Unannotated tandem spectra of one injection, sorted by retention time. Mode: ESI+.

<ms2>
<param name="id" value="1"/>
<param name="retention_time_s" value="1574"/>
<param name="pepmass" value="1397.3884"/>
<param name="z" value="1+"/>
<MZ>431.333 802.537 1144.889 1145.547 1333.384 1336.645 1339.078 1339.943 1361.207 1369.956 1378.769 1380.750</MZ>
<rel_int>341 155 1000 664 506 390 538 207 397 604 310 410</rel_int>
</ms2>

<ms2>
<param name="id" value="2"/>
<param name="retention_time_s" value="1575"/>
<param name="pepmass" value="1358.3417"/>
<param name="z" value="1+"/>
<MZ>343.014 356.091 356.997 358.019 431.119 432.057 433.128</MZ>
<rel_int>615 684 954 666 1000 792 679</rel_int>
</ms2>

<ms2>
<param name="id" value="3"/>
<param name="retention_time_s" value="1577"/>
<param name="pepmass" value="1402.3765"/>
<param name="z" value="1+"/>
<MZ>559.556 910.835 1285.020 1296.302 1312.781 1315.782 1318.384 1342.114 1344.806 1345.906 1358.849 1360.618 1365.427 1366.971 1367.742 1384.722 1385.698 1389.434</MZ>
<rel_int>221 184 294 297 333 349 227 252 486 503 596 203 354 254 610 845 1000 289</rel_int>
</ms2>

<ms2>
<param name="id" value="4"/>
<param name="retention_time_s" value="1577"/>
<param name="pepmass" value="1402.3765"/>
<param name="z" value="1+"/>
<MZ>434.835 1027.806 1270.639 1286.061 1311.757 1312.658 1313.499 1314.729 1317.318 1335.064 1340.972 1342.722 1343.654 1345.191 1351.625 1352.848 1371.103 1384.605</MZ>
<rel_int>150 305 498 372 218 318 529 774 193 273 416 402 170 930 331 222 1000 756</rel_int>
</ms2>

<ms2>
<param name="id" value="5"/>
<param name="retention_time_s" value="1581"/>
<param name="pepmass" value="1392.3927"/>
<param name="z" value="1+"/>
<MZ>1136.802 1259.561 1260.733 1293.673 1307.730 1311.539 1328.036 1329.893 1333.369 1334.896 1335.972 1353.991 1357.158 1374.937 1375.815</MZ>
<rel_int>234 338 480 167 202 325 528 630 584 296 417 201 1000 202 282</rel_int>
</ms2>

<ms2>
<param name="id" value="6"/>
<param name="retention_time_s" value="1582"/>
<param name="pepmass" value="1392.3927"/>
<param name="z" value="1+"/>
<MZ>1326.995 1333.814 1336.691 1340.055 1343.123 1356.745 1364.120 1372.454 1374.077 1374.976</MZ>
<rel_int>117 242 116 150 208 162 151 154 225 1000</rel_int>
</ms2>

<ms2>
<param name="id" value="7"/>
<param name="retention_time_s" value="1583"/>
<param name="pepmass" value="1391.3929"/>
<MZ>357.242 963.770 1259.862 1285.570 1295.898 1306.006 1313.102 1325.944 1332.457 1334.110 1335.459 1338.009 1339.141 1353.160 1355.686 1373.095 1373.969 1386.103</MZ>
<rel_int>163 240 304 145 689 111 52 190 274 148 106 76 61 132 353 350 1000 154</rel_int>
</ms2>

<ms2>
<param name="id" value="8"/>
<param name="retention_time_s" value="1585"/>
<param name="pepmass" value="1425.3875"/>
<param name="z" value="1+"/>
<MZ>147.065 149.045 207.032 221.084 225.043 266.998 281.051 282.051 285.010 299.060 300.061 341.017 342.018 355.069 356.069 359.028 400.983 415.037</MZ>
<rel_int>339 724 434 1000 628 267 908 211 290 448 188 744 217 475 171 394 240 166</rel_int>
</ms2>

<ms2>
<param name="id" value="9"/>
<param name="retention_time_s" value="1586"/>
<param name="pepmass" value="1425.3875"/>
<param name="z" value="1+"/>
<MZ>147.065 149.045 207.032 221.084 225.042 239.094 266.998 281.050 282.051 285.009 299.060 341.017 342.018 355.069 356.070 359.027 400.983 415.036</MZ>
<rel_int>354 650 375 955 646 220 315 1000 223 356 512 805 242 604 177 399 221 224</rel_int>
</ms2>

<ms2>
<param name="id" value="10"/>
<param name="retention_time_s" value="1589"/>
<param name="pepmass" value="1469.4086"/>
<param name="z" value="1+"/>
<MZ>1405.796 1410.891 1423.561 1451.850</MZ>
<rel_int>699 297 1000 690</rel_int>
</ms2>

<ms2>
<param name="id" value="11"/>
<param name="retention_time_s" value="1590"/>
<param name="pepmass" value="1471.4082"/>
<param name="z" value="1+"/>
<MZ>1346.945 1381.106 1393.524 1415.858 1419.174 1429.436 1431.271 1440.864 1452.930 1453.978</MZ>
<rel_int>104 100 105 102 100 253 196 90 943 1000</rel_int>
</ms2>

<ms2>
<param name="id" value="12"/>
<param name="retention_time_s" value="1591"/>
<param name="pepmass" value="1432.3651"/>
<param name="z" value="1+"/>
<MZ>343.180 356.056 357.025 429.149 430.202 431.140 432.033 433.118</MZ>
<rel_int>768 473 788 407 467 1000 538 559</rel_int>
</ms2>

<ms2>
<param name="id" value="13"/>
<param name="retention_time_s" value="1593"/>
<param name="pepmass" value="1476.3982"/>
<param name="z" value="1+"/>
<MZ>1295.938 1309.010 1345.024 1346.117 1388.876 1410.271 1412.306 1417.498 1419.798 1421.324 1428.151 1430.944 1447.253 1449.775 1459.034 1460.004</MZ>
<rel_int>301 131 275 95 126 251 308 284 348 86 139 198 210 636 1000 514</rel_int>
</ms2>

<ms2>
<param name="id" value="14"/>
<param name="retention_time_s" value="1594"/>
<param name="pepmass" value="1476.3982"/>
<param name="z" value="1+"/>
<MZ>596.867 1000.136 1343.892 1388.719 1402.309 1414.351 1417.968 1419.194 1420.903 1423.017 1425.074 1449.096 1451.198 1453.561 1457.897 1458.989 1459.734 1469.395</MZ>
<rel_int>87 206 94 210 283 149 275 93 234 65 124 301 223 98 482 1000 90 166</rel_int>
</ms2>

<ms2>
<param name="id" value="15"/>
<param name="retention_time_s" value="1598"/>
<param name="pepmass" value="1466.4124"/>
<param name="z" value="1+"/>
<MZ>1398.220 1406.048 1408.570 1412.720 1421.104 1421.743 1447.980 1448.929</MZ>
<rel_int>268 113 138 331 100 470 392 1000</rel_int>
</ms2>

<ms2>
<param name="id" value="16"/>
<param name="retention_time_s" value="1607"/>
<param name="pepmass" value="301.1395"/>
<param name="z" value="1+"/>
<MZ>153.163 167.041 170.845 174.998 189.026 197.012 240.066 242.957 245.010 255.115 259.282 283.205 301.141</MZ>
<rel_int>85 130 32 219 88 36 27 52 392 109 181 207 1000</rel_int>
</ms2>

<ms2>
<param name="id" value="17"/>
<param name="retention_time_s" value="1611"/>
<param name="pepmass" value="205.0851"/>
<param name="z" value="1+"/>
<MZ>96.885 104.070 105.073 192.935 205.086</MZ>
<rel_int>288 1000 422 250 979</rel_int>
</ms2>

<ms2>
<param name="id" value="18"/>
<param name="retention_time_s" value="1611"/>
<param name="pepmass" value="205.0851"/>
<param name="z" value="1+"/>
<MZ>104.113 105.088 107.087 117.056 122.084 146.966 148.972 162.019 163.899 168.933 177.020 186.894 189.096</MZ>
<rel_int>549 220 19 52 33 59 1000 58 200 79 53 19 20</rel_int>
</ms2>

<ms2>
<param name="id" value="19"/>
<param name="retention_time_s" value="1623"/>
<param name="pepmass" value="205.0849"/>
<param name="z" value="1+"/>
<MZ>92.870 104.070 105.073 106.107 126.874 137.094 170.839 205.086</MZ>
<rel_int>218 615 538 225 228 191 225 1000</rel_int>
</ms2>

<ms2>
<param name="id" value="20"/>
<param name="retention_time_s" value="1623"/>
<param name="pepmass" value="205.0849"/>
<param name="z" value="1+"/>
<MZ>104.006 121.072 134.171 145.906 147.108 149.046 161.145 188.160</MZ>
<rel_int>451 26 10 20 31 1000 16 19</rel_int>
</ms2>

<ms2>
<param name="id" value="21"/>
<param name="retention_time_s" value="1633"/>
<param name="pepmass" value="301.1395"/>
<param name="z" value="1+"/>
<MZ>129.001 135.171 179.200 195.128 215.027 240.198 255.241 259.147 260.145 266.320 269.191 283.192</MZ>
<rel_int>299 135 204 376 279 351 221 376 257 187 1000 532</rel_int>
</ms2>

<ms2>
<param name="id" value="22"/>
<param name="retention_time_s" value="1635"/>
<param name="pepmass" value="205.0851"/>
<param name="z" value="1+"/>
<MZ>104.070 105.074 132.147 152.988 177.075 205.087</MZ>
<rel_int>532 370 215 226 219 1000</rel_int>
</ms2>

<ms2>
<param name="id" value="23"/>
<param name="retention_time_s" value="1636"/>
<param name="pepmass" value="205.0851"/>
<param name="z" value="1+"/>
<MZ>104.040 105.095 109.007 145.024 149.009 163.931 187.162 188.098</MZ>
<rel_int>282 197 30 14 1000 206 29 20</rel_int>
</ms2>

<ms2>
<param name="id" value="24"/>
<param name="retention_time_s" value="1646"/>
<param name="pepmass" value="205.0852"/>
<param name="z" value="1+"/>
<MZ>104.069 105.074 175.115 205.085</MZ>
<rel_int>320 282 164 1000</rel_int>
</ms2>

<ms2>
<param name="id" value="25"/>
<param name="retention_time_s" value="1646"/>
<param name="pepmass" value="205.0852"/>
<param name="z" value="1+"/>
<MZ>104.028 105.027 121.118 148.999 161.989 163.203 164.000 164.810</MZ>
<rel_int>336 296 12 1000 27 134 156 18</rel_int>
</ms2>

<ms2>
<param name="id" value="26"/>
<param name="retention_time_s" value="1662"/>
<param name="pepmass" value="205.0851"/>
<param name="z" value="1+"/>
<MZ>81.039 104.135 105.125 148.992 150.146 164.033 177.129 187.947</MZ>
<rel_int>12 159 275 1000 127 154 16 73</rel_int>
</ms2>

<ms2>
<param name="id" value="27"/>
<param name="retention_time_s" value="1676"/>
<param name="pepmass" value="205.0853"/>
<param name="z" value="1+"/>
<MZ>104.071 105.073 205.086</MZ>
<rel_int>756 614 1000</rel_int>
</ms2>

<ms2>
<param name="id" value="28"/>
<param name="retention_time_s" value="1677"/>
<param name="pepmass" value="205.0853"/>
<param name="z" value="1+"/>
<MZ>104.090 105.036 106.987 110.962 121.122 148.949 163.010 163.926 177.127 188.061</MZ>
<rel_int>362 311 20 15 24 1000 65 159 23 47</rel_int>
</ms2>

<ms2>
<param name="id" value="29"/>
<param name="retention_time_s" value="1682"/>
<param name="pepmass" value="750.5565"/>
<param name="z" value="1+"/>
<MZ>369.046 434.193 537.420 565.151 607.218 663.402 664.324 666.684 689.744 690.509 692.580 715.674 731.993 732.809 733.754 742.005 748.432 750.556</MZ>
<rel_int>17 36 24 25 178 1000 40 35 17 30 48 35 35 86 65 28 24 546</rel_int>
</ms2>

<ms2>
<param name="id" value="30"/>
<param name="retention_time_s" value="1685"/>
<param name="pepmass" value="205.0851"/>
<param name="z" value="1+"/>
<MZ>90.053 90.970 104.070 105.074 112.853 114.116 205.087</MZ>
<rel_int>200 187 783 391 202 211 1000</rel_int>
</ms2>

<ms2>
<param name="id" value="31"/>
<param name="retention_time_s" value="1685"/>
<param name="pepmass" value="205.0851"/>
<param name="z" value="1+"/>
<MZ>104.062 105.030 149.049 163.799 187.099 188.098</MZ>
<rel_int>373 441 1000 228 46 31</rel_int>
</ms2>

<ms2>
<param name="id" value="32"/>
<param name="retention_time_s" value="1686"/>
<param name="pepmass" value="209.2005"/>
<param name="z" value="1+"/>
<MZ>109.123 133.094 135.864 139.142 148.974 150.044 166.929 168.082 182.103 189.179 190.996 206.188</MZ>
<rel_int>17 15 20 378 1000 23 529 48 363 16 721 11</rel_int>
</ms2>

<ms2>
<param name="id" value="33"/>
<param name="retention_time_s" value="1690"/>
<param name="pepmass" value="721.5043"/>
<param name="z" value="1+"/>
<MZ>385.252 397.280 399.964 555.557 579.360 594.374 595.323 636.206 661.156 662.155 663.485 683.709 684.655 685.696 702.915 703.731 704.512 712.392</MZ>
<rel_int>163 405 203 192 476 881 438 489 499 426 297 257 204 512 519 1000 289 192</rel_int>
</ms2>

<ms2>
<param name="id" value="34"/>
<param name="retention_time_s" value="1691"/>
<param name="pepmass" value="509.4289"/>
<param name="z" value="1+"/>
<MZ>123.133 124.095 137.039 154.072 245.097 248.268 327.320 356.288 357.357 450.408 451.489 473.555 478.420 479.451 490.508 491.510 492.412 493.110</MZ>
<rel_int>77 18 20 364 38 27 17 1000 55 37 16 28 372 41 28 108 22 23</rel_int>
</ms2>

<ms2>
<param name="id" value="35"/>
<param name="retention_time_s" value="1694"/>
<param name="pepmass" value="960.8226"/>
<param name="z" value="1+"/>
<MZ>925.701 943.153 943.784 944.976</MZ>
<rel_int>443 107 1000 17</rel_int>
</ms2>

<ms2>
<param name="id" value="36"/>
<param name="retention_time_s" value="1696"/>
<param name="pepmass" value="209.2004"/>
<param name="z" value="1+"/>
<MZ>83.100 100.089 122.033 124.091 135.098 139.089 148.942 152.137 153.155 166.925 168.004 182.235 191.046 206.251</MZ>
<rel_int>14 114 17 13 13 276 1000 11 65 333 21 264 561 15</rel_int>
</ms2>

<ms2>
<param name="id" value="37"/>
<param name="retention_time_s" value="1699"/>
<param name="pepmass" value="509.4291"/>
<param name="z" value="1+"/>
<MZ>154.060 154.905 273.005 356.208 357.258 421.283 422.333 424.031 449.256 451.015 467.515 477.165 478.331 479.322 490.352 491.404 492.329 500.214</MZ>
<rel_int>296 16 13 1000 153 23 16 18 50 17 22 13 326 49 20 37 26 21</rel_int>
</ms2>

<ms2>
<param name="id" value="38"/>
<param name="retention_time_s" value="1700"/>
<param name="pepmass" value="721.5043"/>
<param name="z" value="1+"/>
<MZ>397.333 436.352 441.130 464.746 469.873 500.432 581.304 594.256 595.477 597.559 605.891 636.376 663.461 685.278 686.568 702.647 703.770 704.523</MZ>
<rel_int>233 152 425 573 178 154 202 502 308 363 245 887 663 173 172 1000 868 665</rel_int>
</ms2>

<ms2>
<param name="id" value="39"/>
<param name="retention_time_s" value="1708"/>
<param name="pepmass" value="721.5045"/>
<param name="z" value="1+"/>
<MZ>397.325 415.313 454.501 465.312 537.015 578.968 580.181 595.310 596.390 636.437 657.451 661.165 662.920 676.342 685.186 702.864 703.574 704.535</MZ>
<rel_int>380 122 222 197 97 185 167 877 172 647 191 380 111 156 220 771 1000 195</rel_int>
</ms2>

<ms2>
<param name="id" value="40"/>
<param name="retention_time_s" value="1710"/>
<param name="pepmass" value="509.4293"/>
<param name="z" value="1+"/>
<MZ>123.075 154.075 155.114 240.994 248.141 311.034 356.164 357.216 369.327 419.286 449.221 451.394 467.072 478.328 479.293 490.521 491.469 492.388</MZ>
<rel_int>57 232 22 15 20 18 1000 123 13 22 42 26 19 231 58 20 81 29</rel_int>
</ms2>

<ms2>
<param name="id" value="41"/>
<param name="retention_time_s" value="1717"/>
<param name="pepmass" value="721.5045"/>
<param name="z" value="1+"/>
<MZ>397.299 517.492 520.311 543.611 595.387 606.359 636.301 639.199 659.116 660.240 661.357 662.527 663.653 685.601 702.707 703.499 704.514 711.872</MZ>
<rel_int>523 171 160 167 475 127 1000 138 262 153 527 209 529 125 827 841 185 125</rel_int>
</ms2>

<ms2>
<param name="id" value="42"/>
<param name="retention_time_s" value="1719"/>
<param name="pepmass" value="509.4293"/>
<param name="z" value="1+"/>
<MZ>123.078 154.003 155.152 226.985 338.150 356.197 357.294 389.092 392.099 392.919 424.235 425.017 449.257 451.377 478.346 479.312 491.346 492.177</MZ>
<rel_int>47 241 15 16 15 1000 22 18 14 12 13 15 42 22 212 24 40 20</rel_int>
</ms2>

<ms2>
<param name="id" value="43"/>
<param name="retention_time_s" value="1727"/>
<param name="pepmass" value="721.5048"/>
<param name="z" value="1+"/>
<MZ>214.080 335.367 397.241 442.325 443.330 463.130 485.243 491.575 523.577 575.723 594.404 595.441 661.708 662.377 663.423 685.505 703.281 704.450</MZ>
<rel_int>113 109 262 180 186 136 123 129 129 132 138 312 174 119 326 205 1000 511</rel_int>
</ms2>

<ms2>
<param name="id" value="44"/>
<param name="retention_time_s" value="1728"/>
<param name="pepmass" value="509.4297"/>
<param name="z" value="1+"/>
<MZ>123.128 154.025 277.887 281.218 356.185 357.355 410.969 435.283 449.400 450.540 451.370 473.524 474.497 478.385 479.447 490.296 491.379 492.445</MZ>
<rel_int>37 272 21 14 1000 70 15 21 41 41 19 27 17 295 56 15 64 36</rel_int>
</ms2>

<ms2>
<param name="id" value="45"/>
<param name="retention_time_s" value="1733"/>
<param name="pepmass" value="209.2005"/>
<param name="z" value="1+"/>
<MZ>100.091 109.066 110.016 124.125 135.001 139.121 139.824 149.034 149.816 153.182 163.148 166.934 167.832 181.088 182.161 188.878 190.982 192.121</MZ>
<rel_int>183 13 27 23 11 461 10 1000 40 74 40 450 30 12 384 24 633 62</rel_int>
</ms2>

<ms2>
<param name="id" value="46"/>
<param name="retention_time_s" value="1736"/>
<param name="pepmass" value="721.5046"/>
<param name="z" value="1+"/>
<MZ>252.977 397.368 481.107 533.698 574.570 594.377 595.385 604.959 631.211 635.606 636.415 660.697 661.451 662.483 663.868 685.532 703.525 704.466</MZ>
<rel_int>160 189 309 338 183 461 353 220 224 473 668 284 565 314 292 430 1000 192</rel_int>
</ms2>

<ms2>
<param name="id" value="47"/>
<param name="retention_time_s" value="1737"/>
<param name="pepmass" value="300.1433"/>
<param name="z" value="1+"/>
<MZ>80.978 84.039 159.090 258.059 283.061 283.742</MZ>
<rel_int>71 100 74 45 1000 61</rel_int>
</ms2>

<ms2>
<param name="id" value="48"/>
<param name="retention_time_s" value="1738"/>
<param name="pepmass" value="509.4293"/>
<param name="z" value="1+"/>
<MZ>154.145 155.001 325.202 338.282 356.259 357.289 424.385 435.030 438.370 445.932 449.462 451.262 467.267 468.123 478.435 479.406 491.437 492.521</MZ>
<rel_int>216 15 15 25 1000 166 11 14 19 11 28 15 13 19 283 42 69 11</rel_int>
</ms2>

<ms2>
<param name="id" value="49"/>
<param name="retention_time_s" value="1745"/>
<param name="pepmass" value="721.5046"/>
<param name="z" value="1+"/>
<MZ>302.230 397.279 442.388 595.362 597.535 601.514 605.492 607.486 636.086 636.910 653.899 661.617 663.214 675.473 702.624 703.594 704.466 705.128</MZ>
<rel_int>128 244 221 496 241 118 156 122 534 176 142 178 632 219 283 1000 502 146</rel_int>
</ms2>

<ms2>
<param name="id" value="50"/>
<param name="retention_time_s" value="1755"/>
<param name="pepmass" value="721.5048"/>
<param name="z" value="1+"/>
<MZ>397.294 507.041 579.315 585.849 594.405 595.447 603.032 623.585 636.592 647.425 661.566 663.576 672.831 694.434 700.816 702.540 703.875 704.526</MZ>
<rel_int>450 223 222 217 421 687 332 326 478 198 377 605 243 242 185 197 554 1000</rel_int>
</ms2>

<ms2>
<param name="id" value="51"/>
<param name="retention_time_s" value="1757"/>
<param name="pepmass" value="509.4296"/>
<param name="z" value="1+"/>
<MZ>123.058 154.139 248.219 297.193 356.200 357.224 392.992 421.383 424.388 449.344 450.534 451.422 465.113 468.218 478.438 479.454 491.377 492.432</MZ>
<rel_int>36 335 14 16 1000 176 15 19 32 72 23 21 15 29 330 64 107 22</rel_int>
</ms2>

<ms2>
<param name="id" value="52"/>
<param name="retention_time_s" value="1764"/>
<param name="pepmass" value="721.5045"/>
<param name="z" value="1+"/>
<MZ>313.064 411.084 441.386 594.425 595.214 596.370 619.483 620.554 636.577 643.574 661.482 663.481 664.119 668.056 684.887 703.677 704.605 707.938</MZ>
<rel_int>179 155 179 215 152 156 145 182 478 171 309 300 143 188 466 1000 292 310</rel_int>
</ms2>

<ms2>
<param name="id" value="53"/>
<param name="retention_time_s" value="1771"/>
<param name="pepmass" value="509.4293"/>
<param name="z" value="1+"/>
<MZ>122.994 154.075 155.161 245.058 255.029 315.292 356.246 357.382 423.269 425.092 449.229 450.372 466.007 467.298 471.177 473.207 478.362 491.271</MZ>
<rel_int>35 257 20 17 15 28 1000 133 26 26 50 20 15 28 16 30 242 61</rel_int>
</ms2>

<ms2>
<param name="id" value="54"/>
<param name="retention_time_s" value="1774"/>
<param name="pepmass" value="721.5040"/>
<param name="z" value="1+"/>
<MZ>387.270 397.218 469.309 580.555 581.772 596.528 603.658 605.197 635.757 636.464 661.491 663.607 664.429 675.425 685.746 703.019 703.845 705.056</MZ>
<rel_int>146 152 153 215 168 202 277 159 212 594 459 342 166 163 148 246 1000 217</rel_int>
</ms2>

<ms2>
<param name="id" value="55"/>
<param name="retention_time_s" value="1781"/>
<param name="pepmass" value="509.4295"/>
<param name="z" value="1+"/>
<MZ>123.063 154.021 169.001 227.079 249.088 337.164 356.180 357.272 372.846 393.026 425.013 449.058 451.039 478.275 479.261 490.744 491.427 492.396</MZ>
<rel_int>24 285 19 18 19 16 1000 118 20 23 16 60 32 293 36 32 56 16</rel_int>
</ms2>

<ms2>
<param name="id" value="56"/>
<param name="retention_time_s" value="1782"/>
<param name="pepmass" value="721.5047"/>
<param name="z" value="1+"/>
<MZ>110.843 115.037 119.015 205.070 243.863 253.248 264.737 394.439 415.106 470.022 584.738 675.585</MZ>
<rel_int>775 756 823 1000 885 915 864 826 761 791 774 749</rel_int>
</ms2>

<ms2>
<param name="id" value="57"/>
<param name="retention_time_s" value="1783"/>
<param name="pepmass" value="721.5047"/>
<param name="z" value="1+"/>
<MZ>397.281 493.343 504.769 538.689 577.611 605.344 614.501 627.782 636.362 661.419 662.634 663.420 688.115 702.746 703.506 704.463 705.365 712.879</MZ>
<rel_int>167 215 177 263 285 225 269 206 860 482 475 507 194 211 1000 190 238 262</rel_int>
</ms2>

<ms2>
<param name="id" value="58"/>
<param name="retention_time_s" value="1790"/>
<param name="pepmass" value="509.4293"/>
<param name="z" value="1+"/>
<MZ>123.051 154.059 227.043 255.021 338.237 356.192 357.159 372.950 393.149 449.279 451.160 467.674 474.510 478.373 479.373 490.739 491.380 492.205</MZ>
<rel_int>18 319 21 15 18 1000 80 16 34 66 81 15 15 255 20 20 138 26</rel_int>
</ms2>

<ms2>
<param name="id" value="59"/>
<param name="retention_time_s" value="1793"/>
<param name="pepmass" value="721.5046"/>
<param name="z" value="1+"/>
<MZ>378.279 397.280 477.737 524.840 574.415 576.241 583.236 594.363 595.533 636.708 647.470 662.043 662.851 663.742 674.502 685.439 703.482 704.550</MZ>
<rel_int>185 494 183 137 135 149 204 220 157 723 208 358 279 519 169 392 1000 405</rel_int>
</ms2>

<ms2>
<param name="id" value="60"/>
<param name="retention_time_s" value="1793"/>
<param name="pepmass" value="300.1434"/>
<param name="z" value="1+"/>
<MZ>103.991 214.852 215.773 240.068 257.244 258.076 263.988 282.145 283.132</MZ>
<rel_int>54 349 174 520 239 96 357 408 1000</rel_int>
</ms2>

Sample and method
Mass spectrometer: LTQ Velos ETD
Run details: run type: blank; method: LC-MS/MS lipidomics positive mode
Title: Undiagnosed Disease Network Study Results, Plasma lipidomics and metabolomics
